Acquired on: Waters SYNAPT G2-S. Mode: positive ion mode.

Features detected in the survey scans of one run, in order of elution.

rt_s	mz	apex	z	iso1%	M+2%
644	759.218	2.7e2	-	-	-
644	152.107	2.5e2	-	-	-
644	231.142	1.8e2	-	-	-
644	184.114	1.7e2	-	-	-
647	285.131	4.6e2	-	-	-
647	259.153	3.5e2	-	-	-
647	178.134	2.7e2	-	-	-
647	174.103	2.7e2	-	-	-
647	388.851	2.5e2	-	-	-
647	118.066	2.4e2	-	-	-
647	271.116	2.3e2	-	-	-
647	252.878	2.3e2	-	-	-
647	172.112	2.1e2	-	-	-
651	125.082	2.0e3	-	-	-
651	338.341	1.3e3	-	-	-
651	577.520	6.0e2	-	-	-
651	295.151	3.2e2	-	-	-
651	289.177	2.9e2	-	-	-
651	155.154	2.3e2	-	-	-
651	422.234	1.4e2	-	-	-
655	109.076	5.5e2	-	-	-
655	163.098	4.6e2	-	-	-
655	216.125	4.5e2	-	-	-
655	603.542	3.4e2	-	-	-
655	134.071	2.8e2	-	-	-
655	223.093	2.8e2	-	-	-
655	161.108	2.6e2	-	-	-
655	152.082	2.0e2	-	-	-
655	163.123	1.6e2	-	-	-
659	582.402	1.1e3	2	64	-
659	279.096	5.2e2	-	-	-
659	164.106	2.8e2	-	-	-
659	271.166	2.2e2	-	-	-
659	605.547	2.0e2	-	-	-
659	281.172	1.9e2	-	-	-
659	151.048	1.7e2	-	-	-
659	290.073	1.6e2	-	-	-
663	662.460	7.4e2	-	-	-
663	420.884	4.2e2	-	-	-
663	675.511	3.3e2	-	-	-
663	126.078	2.7e2	-	-	-
663	369.296	2.5e2	-	-	-
663	375.212	2.4e2	-	-	-
663	797.619	2.0e2	-	-	-
667	771.605	5.4e2	-	-	-
667	421.327	2.4e2	-	-	-
667	153.103	2.3e2	-	-	-
667	175.097	2.3e2	-	-	-
667	267.119	2.2e2	-	-	-
667	385.289	2.0e2	-	-	-
667	122.071	1.8e2	-	-	-
667	217.081	1.8e2	-	-	-
672	199.181	6.4e2	-	-	-
672	274.170	4.0e2	-	-	-
672	245.136	3.6e2	-	-	-
672	302.145	3.2e2	-	-	-
672	153.113	3.1e2	-	-	-
672	207.098	3.1e2	-	-	-
672	307.152	2.8e2	-	-	-
672	152.108	2.5e2	-	-	-
672	366.134	2.4e2	-	-	-
672	188.119	1.7e2	-	-	-
672	351.174	1.4e2	-	-	-
675	299.184	2.7e2	-	-	-
675	550.634	1.9e2	-	-	-
675	179.126	1.7e2	-	-	-
675	128.954	1.7e2	-	-	-
675	251.163	1.6e2	-	-	-
675	345.185	1.6e2	-	-	-
678	108.081	5.4e2	-	-	-
678	772.612	3.3e2	-	-	-
678	173.107	2.6e2	-	-	-
678	253.142	2.2e2	-	-	-
678	323.182	2.2e2	-	-	-
678	280.096	2.0e2	-	-	-
678	556.855	1.6e2	-	-	-
678	178.097	1.5e2	-	-	-
683	469.386	4.8e2	-	-	-
683	332.327	3.2e2	-	-	-
683	249.183	2.3e2	-	-	-
683	118.065	2.0e2	-	-	-
683	302.076	1.6e2	-	-	-
683	136.048	1.6e2	-	-	-
683	172.152	1.5e2	-	-	-
686	150.103	5.1e2	-	-	-
686	350.254	3.8e2	-	-	-
686	604.535	3.7e2	-	-	-
686	126.088	3.0e2	-	-	-
686	269.135	2.9e2	-	-	-
686	172.112	2.6e2	-	-	-
686	399.249	2.3e2	-	-	-
686	269.207	1.7e2	-	-	-
686	208.146	1.6e2	-	-	-
686	176.144	1.5e2	-	-	-
691	138.103	1.1e3	-	-	-
691	157.084	6.0e2	-	-	-
691	259.114	4.3e2	-	-	-
691	291.193	2.6e2	-	-	-
691	137.071	2.6e2	-	-	-
691	182.190	2.3e2	-	-	-
